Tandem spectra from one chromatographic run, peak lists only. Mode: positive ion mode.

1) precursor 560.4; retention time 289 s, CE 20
> 542.3 [100]
> 184.1 [65]
> 104.1 [58]
> 544.3 [54]
> 560.3 [39]
> 543.3 [27]

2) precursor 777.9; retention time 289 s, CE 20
> 89.1 [100]
> 133.1 [57]
> 103.1 [50]
> 147.1 [50]
> 496.3 [31]
> 177.1 [28]
> 191.1 [26]

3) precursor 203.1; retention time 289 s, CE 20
> 125.1 [100]
> 189.1 [92]
> 171.1 [67]
> 97.1 [66]

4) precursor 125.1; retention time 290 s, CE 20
> 123.1 [100]
> 80.1 [68]

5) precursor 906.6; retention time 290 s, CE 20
> 496.3 [100]
> 497.4 [28]
> 498.4 [4]
> 494.3 [3]
> 627.5 [2]

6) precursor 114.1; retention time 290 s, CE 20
> 114.1 [100]

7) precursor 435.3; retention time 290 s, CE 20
> 337.3 [100]

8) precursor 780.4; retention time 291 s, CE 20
> 89.1 [100]
> 133.1 [80]
> 103.1 [53]
> 147.1 [41]
> 496.3 [37]
> 184.1 [33]
> 177.1 [28]
> 191.1 [28]
> 115.1 [26]
> 117.1 [24]

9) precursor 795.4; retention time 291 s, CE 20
> 89.1 [100]
> 496.3 [72]
> 133.1 [63]
> 103.1 [56]
> 147.1 [45]
> 191.1 [35]
> 497.4 [25]

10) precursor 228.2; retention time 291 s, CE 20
> 95.1 [100]

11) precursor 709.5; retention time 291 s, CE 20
> 89.1 [100]
> 133.1 [81]
> 147.1 [56]
> 103.1 [47]
> 518.3 [36]
> 519.3 [35]
> 177.1 [33]
> 191.1 [26]

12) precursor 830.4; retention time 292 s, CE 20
> 496.3 [100]
> 89.1 [83]
> 133.1 [62]
> 177.1 [48]
> 103.1 [38]
> 191.1 [38]

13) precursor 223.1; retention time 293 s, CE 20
> 103.0 [100]

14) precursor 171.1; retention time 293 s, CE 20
> 83.1 [100]
> 97.1 [82]

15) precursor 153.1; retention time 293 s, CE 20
> 153.1 [100]
> 136.0 [67]
> 108.0 [35]
> 109.1 [23]

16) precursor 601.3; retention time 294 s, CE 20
> 341.3 [100]
> 583.3 [26]
> 342.3 [25]
> 584.3 [10]
> 339.3 [9]
> 155.0 [7]
> 335.1 [6]

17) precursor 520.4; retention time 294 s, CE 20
> 184.1 [100]
> 104.1 [79]
> 520.3 [52]
> 185.1 [3]
> 86.1 [3]
> 504.4 [3]
> 506.4 [3]
> 105.1 [2]
> 258.1 [2]
> 502.3 [2]
> 125.0 [1]

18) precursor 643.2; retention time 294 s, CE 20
> 642.2 [100]
> 643.2 [73]

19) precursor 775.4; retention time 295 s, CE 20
> 89.1 [100]
> 133.1 [60]
> 103.1 [47]
> 191.1 [41]
> 177.1 [37]
> 147.1 [34]
> 115.1 [22]

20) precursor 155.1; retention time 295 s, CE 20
> 153.1 [100]
> 136.0 [61]
> 108.0 [47]

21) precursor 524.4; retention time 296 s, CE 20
> 184.1 [100]
> 524.4 [98]
> 104.1 [76]
> 522.4 [41]
> 185.1 [6]
> 506.4 [6]
> 105.1 [4]
> 86.1 [3]
> 504.4 [2]
> 258.1 [2]
> 507.4 [2]
> 125.0 [1]
> 341.3 [1]
> 521.4 [1]

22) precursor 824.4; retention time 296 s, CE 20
> 89.1 [100]
> 496.3 [58]
> 133.1 [51]
> 147.1 [32]
> 103.1 [31]
> 191.1 [28]

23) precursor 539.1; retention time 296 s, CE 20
> 539.1 [100]
> 184.1 [27]
> 104.1 [25]

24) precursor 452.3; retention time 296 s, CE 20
> 337.3 [100]
> 155.0 [81]
> 417.2 [50]
> 339.3 [41]
> 263.2 [40]
> 419.3 [31]
> 414.3 [28]
> 99.0 [27]
> 173.0 [21]
> 338.3 [18]
> 95.1 [13]
> 418.3 [11]
> 97.1 [11]
> 265.3 [11]

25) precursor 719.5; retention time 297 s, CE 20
> 89.1 [100]
> 133.1 [57]
> 147.1 [42]
> 177.1 [36]
> 103.1 [35]
> 191.1 [27]
> 205.1 [23]

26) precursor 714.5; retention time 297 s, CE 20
> 89.1 [100]
> 133.1 [82]
> 103.1 [55]
> 147.1 [41]
> 177.1 [26]
> 101.1 [24]

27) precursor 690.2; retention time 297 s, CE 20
> 89.1 [100]
> 133.1 [58]
> 103.1 [38]
> 147.1 [24]

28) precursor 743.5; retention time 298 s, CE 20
> 89.1 [100]
> 133.1 [92]
> 103.1 [73]
> 147.1 [50]
> 191.1 [37]
> 101.1 [29]
> 205.1 [23]

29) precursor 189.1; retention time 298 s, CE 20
> 95.1 [100]
> 137.1 [52]
> 109.1 [29]

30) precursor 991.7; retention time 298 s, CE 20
> 991.7 [100]
> 496.3 [13]
> 989.7 [6]
> 497.3 [3]
> 599.4 [2]
> 104.1 [1]
> 184.1 [1]

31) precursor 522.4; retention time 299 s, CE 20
> 184.1 [100]
> 104.1 [78]
> 522.4 [37]
> 520.3 [26]
> 185.1 [5]
> 506.4 [4]
> 105.1 [4]
> 86.1 [3]
> 258.1 [2]
> 504.4 [2]
> 125.0 [1]
> 502.3 [1]
> 507.4 [1]

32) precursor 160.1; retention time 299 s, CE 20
> 100.1 [100]

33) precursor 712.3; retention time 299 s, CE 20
> 89.1 [100]
> 133.1 [67]
> 103.1 [51]
> 177.1 [45]
> 147.1 [32]
> 191.1 [30]

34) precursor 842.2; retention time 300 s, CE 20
> 496.3 [100]
> 89.1 [91]
> 133.1 [73]
> 177.1 [56]
> 147.1 [44]
> 103.1 [43]

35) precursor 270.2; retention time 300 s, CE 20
> 103.0 [100]
> 89.1 [69]
> 133.1 [52]
> 87.0 [32]
> 253.1 [28]
> 121.1 [27]

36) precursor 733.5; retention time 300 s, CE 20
> 89.1 [100]
> 133.1 [63]
> 103.1 [47]
> 147.1 [40]
> 177.1 [32]
> 191.1 [26]
> 101.1 [25]

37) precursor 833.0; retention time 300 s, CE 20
> 89.1 [100]
> 133.1 [74]
> 103.1 [50]
> 496.3 [49]
> 147.1 [45]
> 191.1 [39]
> 87.1 [38]
> 177.1 [27]

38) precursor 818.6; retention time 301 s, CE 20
> 89.1 [100]
> 133.1 [70]
> 103.1 [62]
> 147.1 [43]
> 496.3 [40]
> 191.1 [31]

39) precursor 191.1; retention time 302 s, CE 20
> 95.1 [100]
> 137.1 [40]
> 71.1 [27]
> 109.1 [27]
> 93.1 [23]
> 67.1 [19]

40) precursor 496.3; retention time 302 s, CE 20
> 184.1 [100]
> 496.3 [85]
> 104.1 [64]
> 478.3 [5]
> 185.1 [5]
> 105.1 [3]
> 86.1 [3]
> 258.1 [2]
> 313.3 [2]
> 494.3 [1]
> 479.3 [1]
> 125.0 [1]

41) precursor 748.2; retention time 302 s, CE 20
> 89.1 [100]
> 133.1 [53]
> 191.1 [40]
> 103.1 [36]
> 147.1 [33]
> 177.1 [31]
> 101.1 [27]
> 87.0 [22]

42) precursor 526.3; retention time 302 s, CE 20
> 524.4 [100]
> 184.1 [71]
> 104.1 [58]
> 526.4 [7]
> 506.4 [5]
> 185.1 [4]
> 523.4 [4]
> 105.1 [3]
> 86.1 [2]
> 507.4 [2]
> 258.1 [2]
> 341.3 [1]
> 463.2 [1]
> 186.1 [1]

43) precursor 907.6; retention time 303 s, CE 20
> 496.3 [100]
> 497.4 [26]
> 89.1 [4]
> 498.4 [4]
> 494.3 [3]
> 627.5 [2]
> 133.1 [2]

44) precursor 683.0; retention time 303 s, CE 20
> 89.1 [100]
> 664.5 [79]
> 663.5 [78]
> 133.1 [61]
> 103.1 [49]
> 683.3 [43]
> 177.1 [30]
> 607.4 [29]
> 191.1 [25]

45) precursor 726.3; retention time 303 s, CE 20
> 89.1 [100]
> 133.1 [92]
> 103.1 [56]
> 147.1 [44]
> 87.0 [30]
> 177.1 [29]
> 191.1 [27]
> 87.1 [25]

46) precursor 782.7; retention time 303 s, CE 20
> 89.1 [100]
> 133.1 [98]
> 184.1 [70]
> 147.1 [69]
> 103.1 [65]
> 782.6 [53]
> 87.1 [36]
> 496.3 [31]
> 101.1 [31]
> 191.1 [29]

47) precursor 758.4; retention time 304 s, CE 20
> 89.1 [100]
> 758.6 [98]
> 184.1 [86]
> 133.1 [65]
> 103.1 [54]
> 147.1 [41]
> 177.1 [38]
> 101.1 [22]
> 191.1 [22]
> 145.1 [21]
> 87.1 [20]

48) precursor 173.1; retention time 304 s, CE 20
> 95.1 [100]
> 109.1 [80]

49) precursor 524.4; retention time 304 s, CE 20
> 184.1 [100]
> 524.4 [100]
> 104.1 [78]
> 522.4 [39]
> 185.1 [5]
> 506.4 [5]
> 105.1 [4]
> 86.1 [4]
> 258.1 [2]
> 507.4 [2]
> 504.4 [2]
> 463.2 [1]
> 125.0 [1]
> 341.3 [1]
> 186.1 [1]
> 521.3 [1]

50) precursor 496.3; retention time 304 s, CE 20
> 184.1 [100]
> 496.3 [86]
> 104.1 [62]
> 478.3 [5]
> 185.1 [5]
> 86.1 [3]
> 105.1 [3]
> 258.1 [2]
> 313.3 [2]
> 494.3 [2]
> 479.3 [1]
> 125.0 [1]

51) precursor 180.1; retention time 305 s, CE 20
> 105.0 [100]
> 105.1 [18]
> 135.1 [16]

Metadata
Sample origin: Homo sapiens
Acquired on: Bruker Impact II QqTOF
Preparation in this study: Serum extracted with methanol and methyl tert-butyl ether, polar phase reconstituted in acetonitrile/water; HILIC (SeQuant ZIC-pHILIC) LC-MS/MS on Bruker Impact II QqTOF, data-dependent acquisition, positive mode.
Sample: clinical group: compensated NAFLD-related cirrhosis; material: serum; method: HILIC; SeQuant ZIC-pHILIC Column; Bruker Impact II QqTOF; chromatography: HILIC; SeQuant ZIC-pHILIC Column
Study: Cirrhosis-related metabolomics study
